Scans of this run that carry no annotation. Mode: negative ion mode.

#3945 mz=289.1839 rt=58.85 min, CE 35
271.166 | 999

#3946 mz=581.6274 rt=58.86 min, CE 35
281.107 | 150; 360.410 | 204; 432.958 | 161; 436.998 | 115; 491.532 | 172; 498.127 | 217; 501.514 | 239; 509.956 | 445; 511.292 | 166; 512.924 | 597; 521.556 | 178; 523.507 | 116; 524.453 | 92; 533.591 | 110; 535.185 | 999; 537.174 | 754; 538.289 | 98; 540.798 | 217; 544.547 | 171; 546.016 | 190; 558.107 | 143; 563.284 | 279

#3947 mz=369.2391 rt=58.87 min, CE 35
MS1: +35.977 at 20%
220.989 | 41; 277.095 | 46; 309.108 | 44; 310.051 | 52; 323.273 | 999; 324.663 | 46; 325.310 | 292; 333.156 | 88; 341.111 | 45; 351.183 | 420; 352.193 | 49

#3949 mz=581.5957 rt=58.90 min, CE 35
236.928 | 259; 271.096 | 151; 331.085 | 190; 359.007 | 489; 395.387 | 216; 396.438 | 170; 438.410 | 425; 502.413 | 278; 503.268 | 404; 507.576 | 337; 509.561 | 139; 517.067 | 282; 534.812 | 999; 535.679 | 227; 537.201 | 296; 537.916 | 202; 544.708 | 315; 548.781 | 247; 560.736 | 525; 563.319 | 864; 572.297 | 324; 573.041 | 239

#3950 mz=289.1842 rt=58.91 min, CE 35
271.181 | 999

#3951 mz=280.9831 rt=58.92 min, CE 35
109.083 | 94; 127.081 | 65; 207.234 | 69; 235.089 | 155; 237.087 | 619; 262.027 | 56; 263.120 | 999; 265.055 | 719

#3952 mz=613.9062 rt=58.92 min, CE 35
265.225 | 108; 311.219 | 175; 315.866 | 166; 403.383 | 247; 434.824 | 148; 437.043 | 287; 479.251 | 302; 484.381 | 355; 494.001 | 135; 568.026 | 548; 569.449 | 230; 570.120 | 350; 571.222 | 125; 576.265 | 278; 577.960 | 599; 586.168 | 167; 590.966 | 125; 593.236 | 95; 594.398 | 999; 595.543 | 518; 599.018 | 298; 604.943 | 397

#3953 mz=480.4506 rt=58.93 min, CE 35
146.032 | 277; 169.063 | 361; 170.880 | 193; 187.098 | 224; 262.268 | 151; 281.114 | 986; 324.288 | 157; 331.229 | 293; 391.249 | 230; 411.854 | 139; 423.160 | 127; 433.876 | 479; 434.961 | 211; 437.176 | 158; 442.013 | 183; 443.263 | 122; 444.231 | 206; 445.114 | 162; 461.799 | 982; 462.670 | 832; 463.293 | 226; 470.147 | 999

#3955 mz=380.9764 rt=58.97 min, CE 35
139.173 | 101; 231.113 | 201; 257.315 | 374; 262.064 | 101; 291.250 | 112; 293.058 | 171; 304.059 | 161; 309.320 | 151; 314.145 | 123; 323.224 | 101; 324.027 | 162; 333.024 | 101; 335.155 | 263; 336.184 | 536; 337.279 | 603; 338.209 | 221; 343.145 | 202; 359.340 | 300; 361.099 | 334; 362.153 | 375; 363.436 | 999; 364.415 | 227

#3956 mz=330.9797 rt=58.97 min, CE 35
235.096 | 66; 243.196 | 48; 271.201 | 51; 284.978 | 77; 295.319 | 63; 313.322 | 999

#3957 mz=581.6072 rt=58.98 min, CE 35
281.037 | 204; 318.893 | 266; 342.269 | 165; 344.713 | 155; 349.311 | 216; 381.134 | 224; 383.442 | 306; 395.390 | 145; 417.354 | 145; 431.302 | 214; 487.195 | 135; 487.992 | 175; 513.274 | 176; 521.323 | 340; 534.903 | 578; 536.306 | 381; 538.558 | 287; 545.241 | 343; 561.350 | 999; 563.498 | 896; 564.194 | 133; 572.389 | 220

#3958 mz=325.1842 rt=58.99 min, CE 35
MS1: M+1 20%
171.906 | 70; 182.849 | 999; 184.022 | 331; 185.047 | 66; 198.049 | 219; 198.926 | 41; 213.223 | 51; 227.144 | 42; 239.237 | 71; 254.092 | 54; 268.130 | 41; 282.264 | 77; 308.079 | 75; 309.109 | 57; 312.110 | 51

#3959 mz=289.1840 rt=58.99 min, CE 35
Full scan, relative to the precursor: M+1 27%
245.148 | 44; 271.268 | 999

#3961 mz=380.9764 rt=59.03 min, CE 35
157.005 | 70; 158.100 | 61; 158.985 | 52; 201.819 | 52; 256.142 | 74; 283.322 | 64; 293.227 | 210; 299.344 | 87; 311.336 | 61; 313.285 | 96; 319.065 | 121; 321.264 | 167; 334.220 | 58; 337.125 | 215; 341.145 | 115; 342.976 | 92; 346.036 | 197; 349.341 | 67; 351.070 | 86; 361.034 | 53; 362.236 | 999; 363.268 | 772

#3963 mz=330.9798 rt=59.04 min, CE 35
234.968 | 76; 259.273 | 55; 285.152 | 102; 287.200 | 282; 291.027 | 53; 312.687 | 457; 313.328 | 999; 315.372 | 71

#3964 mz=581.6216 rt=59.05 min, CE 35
217.095 | 318; 242.269 | 213; 249.106 | 275; 296.016 | 558; 330.997 | 298; 343.311 | 544; 381.283 | 327; 431.085 | 819; 448.496 | 244; 477.359 | 698; 505.403 | 639; 507.238 | 213; 513.013 | 424; 519.252 | 427; 535.212 | 999; 536.299 | 433; 537.142 | 430; 549.802 | 304; 561.078 | 972; 563.262 | 922; 564.302 | 744; 572.399 | 741

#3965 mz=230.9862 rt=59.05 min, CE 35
145.002 | 59; 169.040 | 185; 170.991 | 192; 175.903 | 79; 186.983 | 419; 199.889 | 45; 204.075 | 79; 212.895 | 999

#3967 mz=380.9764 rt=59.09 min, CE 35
168.998 | 217; 220.961 | 72; 242.271 | 98; 255.169 | 92; 261.079 | 72; 292.090 | 114; 292.882 | 77; 299.220 | 123; 319.134 | 437; 323.126 | 97; 333.889 | 161; 335.214 | 97; 336.298 | 76; 337.284 | 531; 344.260 | 197; 345.266 | 177; 346.154 | 144; 347.166 | 93; 353.316 | 210; 362.248 | 666; 363.217 | 999; 366.868 | 119

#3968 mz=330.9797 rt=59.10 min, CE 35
234.901 | 131; 269.215 | 116; 271.171 | 70; 285.314 | 80; 287.087 | 93; 297.340 | 42; 312.117 | 94; 313.165 | 999; 314.388 | 69

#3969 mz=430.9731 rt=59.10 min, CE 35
124.987 | 573; 168.817 | 290; 186.179 | 449; 187.078 | 403; 230.908 | 157; 261.086 | 630; 281.172 | 391; 334.790 | 257; 341.386 | 221; 343.090 | 364; 347.120 | 394; 367.281 | 312; 371.455 | 487; 381.179 | 190; 385.108 | 290; 386.748 | 799; 387.353 | 324; 394.457 | 539; 410.900 | 487; 412.714 | 999; 413.391 | 200; 414.152 | 281

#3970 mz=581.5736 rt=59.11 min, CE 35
169.132 | 501; 277.245 | 140; 279.119 | 352; 281.095 | 307; 392.073 | 385; 425.181 | 329; 430.987 | 512; 438.119 | 184; 465.178 | 519; 485.946 | 227; 501.818 | 175; 512.902 | 153; 513.876 | 675; 534.460 | 273; 535.292 | 229; 537.183 | 999; 545.477 | 402; 548.735 | 493; 553.328 | 302; 560.844 | 378; 562.383 | 413; 563.304 | 495

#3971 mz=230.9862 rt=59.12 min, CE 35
74.926 | 47; 82.067 | 43; 86.985 | 68; 127.101 | 60; 136.968 | 101; 138.928 | 77; 143.104 | 68; 158.974 | 131; 160.058 | 56; 169.099 | 132; 170.896 | 152; 176.186 | 97; 185.228 | 382; 186.240 | 140; 195.179 | 85; 202.795 | 132; 212.076 | 163; 213.037 | 999; 215.077 | 139

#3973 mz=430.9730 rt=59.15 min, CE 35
125.018 | 156; 140.929 | 108; 152.982 | 306; 168.958 | 266; 186.183 | 435; 243.181 | 233; 261.133 | 436; 262.033 | 168; 280.793 | 129; 341.300 | 152; 359.254 | 340; 362.836 | 124; 381.143 | 176; 383.186 | 151; 384.006 | 222; 385.154 | 707; 386.734 | 515; 387.453 | 109; 389.065 | 492; 403.317 | 100; 413.158 | 999; 417.328 | 100

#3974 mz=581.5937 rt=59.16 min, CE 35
281.119 | 597; 331.058 | 569; 350.980 | 235; 380.943 | 404; 433.080 | 314; 464.197 | 523; 476.295 | 276; 485.316 | 253; 501.322 | 740; 502.707 | 286; 511.970 | 322; 518.477 | 280; 520.823 | 253; 534.956 | 972; 535.751 | 633; 545.048 | 426; 549.704 | 787; 558.301 | 244; 559.032 | 999; 562.129 | 454; 562.808 | 310; 563.653 | 739

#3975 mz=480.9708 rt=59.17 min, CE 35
153.082 | 69; 169.192 | 138; 218.847 | 136; 265.113 | 65; 273.134 | 179; 281.313 | 542; 320.109 | 175; 331.113 | 435; 395.101 | 55; 407.418 | 69; 419.031 | 243; 423.696 | 143; 435.066 | 999; 436.192 | 172; 436.938 | 208; 444.831 | 74; 451.291 | 68; 454.176 | 250; 461.005 | 69; 462.855 | 345; 463.929 | 186; 472.198 | 131

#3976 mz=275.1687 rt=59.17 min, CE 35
257.189 | 999

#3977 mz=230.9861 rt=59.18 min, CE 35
126.941 | 69; 169.178 | 264; 184.890 | 307; 186.949 | 208; 188.987 | 43; 212.050 | 213; 213.033 | 999

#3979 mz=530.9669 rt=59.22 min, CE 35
184.837 | 174; 269.249 | 140; 281.011 | 977; 298.910 | 148; 331.108 | 560; 375.229 | 192; 384.855 | 390; 398.175 | 338; 412.116 | 158; 413.472 | 209; 428.942 | 209; 463.209 | 192; 469.447 | 722; 472.202 | 269; 472.815 | 227; 486.096 | 243; 487.110 | 999; 507.473 | 279; 511.058 | 513; 512.475 | 333; 513.312 | 326; 515.022 | 411

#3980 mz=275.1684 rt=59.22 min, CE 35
257.255 | 999

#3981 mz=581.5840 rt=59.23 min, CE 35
218.834 | 396; 224.075 | 193; 269.977 | 226; 281.157 | 424; 331.127 | 168; 365.171 | 518; 381.392 | 218; 383.147 | 351; 463.205 | 389; 486.197 | 714; 493.252 | 285; 495.974 | 414; 507.887 | 405; 512.958 | 518; 522.198 | 238; 523.457 | 296; 535.292 | 206; 537.478 | 633; 545.277 | 438; 560.976 | 999; 562.632 | 381; 563.466 | 509

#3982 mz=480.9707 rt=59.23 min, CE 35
169.023 | 524; 230.738 | 199; 277.017 | 270; 281.122 | 670; 318.348 | 199; 331.234 | 999; 334.043 | 454; 406.410 | 626; 413.049 | 318; 416.834 | 449; 418.196 | 296; 433.420 | 686; 434.448 | 431; 435.209 | 511; 436.485 | 258; 437.423 | 623; 444.189 | 443; 445.064 | 623; 460.259 | 616; 461.061 | 320; 462.523 | 644; 463.346 | 938

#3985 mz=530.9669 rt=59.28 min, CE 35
281.048 | 405; 330.959 | 430; 336.268 | 102; 381.154 | 538; 383.053 | 102; 384.015 | 82; 385.178 | 266; 433.152 | 162; 435.111 | 102; 450.970 | 103; 457.064 | 259; 467.910 | 633; 484.219 | 597; 484.896 | 447; 485.565 | 88; 486.504 | 309; 494.492 | 292; 495.222 | 374; 502.858 | 123; 512.914 | 999; 514.088 | 88; 527.855 | 110

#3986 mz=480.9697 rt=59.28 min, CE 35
152.829 | 314; 169.092 | 327; 189.109 | 208; 280.985 | 802; 305.110 | 266; 313.389 | 403; 345.969 | 267; 349.366 | 242; 351.008 | 255; 386.187 | 218; 392.263 | 279; 401.381 | 266; 407.010 | 388; 408.130 | 680; 433.169 | 245; 434.859 | 999; 435.708 | 442; 437.408 | 693; 458.488 | 478; 461.248 | 744; 462.903 | 893; 468.101 | 446

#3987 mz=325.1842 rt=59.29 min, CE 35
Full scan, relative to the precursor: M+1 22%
164.045 | 47; 170.173 | 50; 183.052 | 999; 184.076 | 299; 184.915 | 242; 197.098 | 43; 198.037 | 42; 224.120 | 63; 224.983 | 59; 262.253 | 41; 269.043 | 60; 282.002 | 117; 283.001 | 60; 307.244 | 92; 308.226 | 110

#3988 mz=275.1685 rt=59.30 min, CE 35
257.124 | 999

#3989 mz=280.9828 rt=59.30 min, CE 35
234.970 | 114; 236.987 | 458; 260.872 | 51; 263.048 | 427; 265.125 | 999

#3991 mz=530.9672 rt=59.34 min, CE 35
181.153 | 115; 281.048 | 639; 282.146 | 111; 331.139 | 407; 357.101 | 170; 362.248 | 105; 384.961 | 115; 407.311 | 119; 420.352 | 115; 438.382 | 263; 445.464 | 107; 447.056 | 323; 456.499 | 167; 462.982 | 193; 473.139 | 100; 485.245 | 149; 486.331 | 272; 487.397 | 198; 492.304 | 219; 500.941 | 138; 511.437 | 163; 512.718 | 999

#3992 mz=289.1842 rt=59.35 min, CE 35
271.198 | 999

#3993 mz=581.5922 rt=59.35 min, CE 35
314.240 | 292; 315.308 | 225; 331.095 | 329; 425.316 | 225; 451.241 | 225; 476.702 | 489; 485.055 | 201; 491.179 | 204; 497.054 | 559; 501.241 | 594; 509.778 | 236; 522.217 | 366; 535.705 | 504; 536.693 | 408; 537.966 | 356; 543.334 | 525; 545.376 | 496; 548.029 | 422; 548.703 | 334; 561.155 | 938; 563.335 | 999; 564.092 | 278

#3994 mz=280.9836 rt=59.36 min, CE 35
134.906 | 50; 209.113 | 41; 235.007 | 121; 237.019 | 347; 253.184 | 107; 261.157 | 52; 263.209 | 999; 265.147 | 885

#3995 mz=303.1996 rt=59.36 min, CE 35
285.281 | 999

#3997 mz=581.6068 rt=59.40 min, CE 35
199.183 | 426; 221.002 | 99; 281.048 | 470; 357.012 | 268; 381.107 | 363; 416.072 | 392; 473.536 | 310; 485.247 | 441; 493.121 | 186; 508.396 | 239; 513.166 | 245; 519.516 | 192; 522.392 | 122; 523.357 | 276; 535.290 | 999; 536.015 | 530; 537.330 | 471; 538.246 | 371; 545.018 | 214; 547.312 | 142; 562.057 | 196; 573.904 | 121

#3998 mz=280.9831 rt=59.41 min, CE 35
193.225 | 79; 201.145 | 81; 235.051 | 131; 237.088 | 656; 261.015 | 68; 263.204 | 621; 265.088 | 999

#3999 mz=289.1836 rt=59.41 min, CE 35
271.250 | 999; 273.143 | 103

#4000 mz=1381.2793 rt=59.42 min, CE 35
1337.074 | 999

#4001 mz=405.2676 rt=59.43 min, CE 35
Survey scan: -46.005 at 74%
173.220 | 59; 174.903 | 60; 206.916 | 164; 250.202 | 128; 289.164 | 74; 291.008 | 42; 309.113 | 75; 315.078 | 62; 319.257 | 87; 331.769 | 44; 341.350 | 290; 359.149 | 999; 361.287 | 206; 362.235 | 139; 364.300 | 150; 367.230 | 94; 370.093 | 254; 384.980 | 58; 387.224 | 340

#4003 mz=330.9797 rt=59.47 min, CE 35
167.087 | 110; 234.970 | 108; 259.081 | 44; 269.274 | 72; 273.216 | 50; 279.165 | 59; 285.088 | 117; 286.974 | 159; 295.247 | 95; 302.999 | 42; 311.211 | 45; 312.083 | 70; 313.223 | 999; 315.087 | 85

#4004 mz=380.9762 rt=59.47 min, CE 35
118.897 | 82; 168.875 | 152; 194.832 | 129; 198.013 | 226; 219.212 | 114; 241.232 | 99; 278.917 | 71; 296.999 | 88; 307.105 | 133; 315.256 | 70; 331.024 | 116; 333.878 | 115; 335.417 | 691; 337.380 | 364; 338.939 | 110; 341.014 | 99; 344.220 | 183; 349.271 | 385; 351.299 | 177; 362.391 | 987; 363.193 | 999; 363.802 | 129

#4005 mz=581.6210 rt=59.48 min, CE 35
247.200 | 145; 273.166 | 88; 385.463 | 115; 407.341 | 102; 414.083 | 186; 431.160 | 275; 485.482 | 123; 492.415 | 322; 493.189 | 123; 513.266 | 359; 516.586 | 550; 519.161 | 197; 523.295 | 267; 526.516 | 88; 536.525 | 400; 537.372 | 110; 543.163 | 211; 544.910 | 194; 554.901 | 350; 561.021 | 780; 562.890 | 999; 563.836 | 213

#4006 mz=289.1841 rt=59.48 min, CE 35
271.259 | 999

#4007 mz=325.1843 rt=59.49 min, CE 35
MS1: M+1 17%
161.138 | 48; 171.126 | 66; 171.976 | 56; 183.104 | 452; 185.060 | 302; 199.213 | 77; 211.161 | 160; 213.105 | 101; 224.825 | 46; 227.056 | 43; 231.278 | 52; 262.855 | 113; 269.225 | 166; 272.808 | 48; 283.121 | 283; 283.828 | 58; 293.319 | 43; 299.026 | 123; 309.243 | 999; 310.323 | 49; 311.160 | 82; 312.241 | 68

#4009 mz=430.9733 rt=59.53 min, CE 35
165.176 | 122; 166.946 | 137; 169.028 | 459; 231.135 | 306; 275.206 | 261; 281.068 | 999; 301.964 | 113; 341.397 | 143; 343.985 | 302; 358.696 | 185; 363.034 | 255; 371.370 | 248; 385.031 | 586; 391.390 | 122; 394.108 | 258; 401.358 | 295; 403.755 | 174; 410.928 | 804; 413.249 | 682; 416.701 | 479; 421.235 | 165; 429.434 | 144

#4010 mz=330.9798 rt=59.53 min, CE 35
143.132 | 53; 217.136 | 75; 229.113 | 44; 235.044 | 120; 241.222 | 84; 245.059 | 49; 257.246 | 50; 267.041 | 50; 269.109 | 151; 285.075 | 116; 287.165 | 141; 295.153 | 74; 313.216 | 999; 315.752 | 41; 317.018 | 41

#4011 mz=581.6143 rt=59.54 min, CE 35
218.897 | 386; 333.095 | 699; 459.831 | 532; 465.167 | 354; 485.298 | 493; 487.339 | 592; 493.226 | 572; 494.509 | 730; 507.997 | 699; 513.107 | 640; 513.804 | 437; 517.236 | 666; 518.303 | 769; 520.513 | 652; 535.064 | 778; 537.385 | 644; 538.375 | 999; 549.582 | 618; 558.263 | 764; 561.494 | 497; 562.405 | 285; 563.286 | 382

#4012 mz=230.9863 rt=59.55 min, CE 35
107.067 | 60; 138.003 | 40; 143.119 | 59; 156.865 | 67; 171.120 | 60; 181.003 | 93; 185.058 | 203; 186.933 | 470; 193.026 | 72; 201.079 | 51; 203.225 | 48; 210.971 | 50; 213.092 | 999; 215.242 | 54

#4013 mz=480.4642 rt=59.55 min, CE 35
168.953 | 404; 185.009 | 95; 226.811 | 160; 281.172 | 225; 325.070 | 156; 331.102 | 230; 332.343 | 153; 358.997 | 188; 376.922 | 115; 405.328 | 185; 407.292 | 75; 413.091 | 99; 416.472 | 86; 421.202 | 164; 434.344 | 864; 436.659 | 999; 444.159 | 142; 451.230 | 63; 456.967 | 98; 460.817 | 108; 462.297 | 350; 463.060 | 323

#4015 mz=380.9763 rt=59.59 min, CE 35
118.981 | 215; 169.015 | 204; 192.888 | 122; 231.033 | 90; 236.087 | 131; 239.103 | 183; 248.929 | 96; 275.146 | 91; 277.206 | 70; 277.995 | 83; 289.129 | 263; 329.176 | 117; 335.181 | 151; 336.157 | 601; 337.225 | 999; 338.856 | 122; 344.380 | 110; 346.201 | 136; 361.275 | 330; 362.319 | 991; 363.124 | 949; 364.996 | 221

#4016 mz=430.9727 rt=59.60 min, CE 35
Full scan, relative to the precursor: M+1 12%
123.075 | 98; 142.987 | 192; 151.174 | 78; 168.950 | 233; 187.069 | 70; 281.145 | 362; 289.934 | 66; 300.920 | 66; 314.390 | 88; 327.107 | 70; 343.694 | 171; 357.777 | 94; 359.375 | 207; 368.878 | 78; 369.675 | 97; 385.360 | 292; 387.245 | 666; 392.187 | 81; 394.301 | 113; 397.330 | 202; 412.225 | 999; 413.051 | 381

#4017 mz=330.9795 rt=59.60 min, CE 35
234.989 | 50; 270.107 | 67; 271.309 | 45; 285.100 | 114; 286.302 | 57; 287.182 | 158; 295.274 | 123; 312.243 | 152; 313.331 | 999

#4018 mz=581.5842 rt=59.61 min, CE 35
273.332 | 188; 280.942 | 135; 331.006 | 757; 409.171 | 252; 432.957 | 143; 448.256 | 672; 484.288 | 196; 490.826 | 324; 496.984 | 400; 501.498 | 364; 507.557 | 384; 513.073 | 400; 513.981 | 113; 521.254 | 135; 535.156 | 425; 537.073 | 421; 542.068 | 129; 558.646 | 174; 559.417 | 151; 561.271 | 407; 562.985 | 999; 563.865 | 631

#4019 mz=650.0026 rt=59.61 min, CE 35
243.250 | 353; 247.957 | 387; 274.087 | 265; 277.102 | 231; 314.979 | 387; 396.893 | 784; 415.395 | 660; 449.417 | 526; 498.921 | 405; 514.122 | 704; 525.492 | 181; 546.266 | 717; 586.642 | 231; 589.404 | 280; 603.255 | 938; 604.044 | 676; 611.300 | 191; 614.254 | 231; 626.804 | 472; 629.606 | 699; 632.349 | 999; 642.097 | 761

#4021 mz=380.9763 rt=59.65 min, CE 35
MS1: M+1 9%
168.989 | 192; 193.234 | 107; 224.979 | 81; 278.714 | 70; 287.161 | 91; 288.280 | 95; 290.905 | 70; 312.133 | 144; 317.313 | 55; 318.916 | 97; 320.037 | 65; 320.867 | 53; 323.235 | 251; 331.199 | 54; 333.174 | 86; 334.686 | 276; 335.829 | 699; 337.160 | 335; 339.359 | 343; 342.090 | 186; 344.901 | 213; 363.013 | 999

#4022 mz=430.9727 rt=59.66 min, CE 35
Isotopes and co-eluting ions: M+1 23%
169.099 | 682; 243.125 | 178; 248.883 | 239; 285.210 | 376; 305.183 | 212; 325.679 | 255; 328.972 | 215; 355.182 | 186; 356.768 | 340; 362.706 | 350; 367.455 | 203; 370.131 | 561; 370.879 | 190; 384.241 | 610; 385.293 | 283; 386.943 | 694; 391.085 | 275; 392.214 | 202; 393.907 | 205; 395.092 | 184; 412.114 | 217; 413.074 | 999

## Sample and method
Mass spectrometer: LTQ-FT (Thermo Fisher Scientific)
Sample: blank injection
Project: LC-MS analysis of parsley
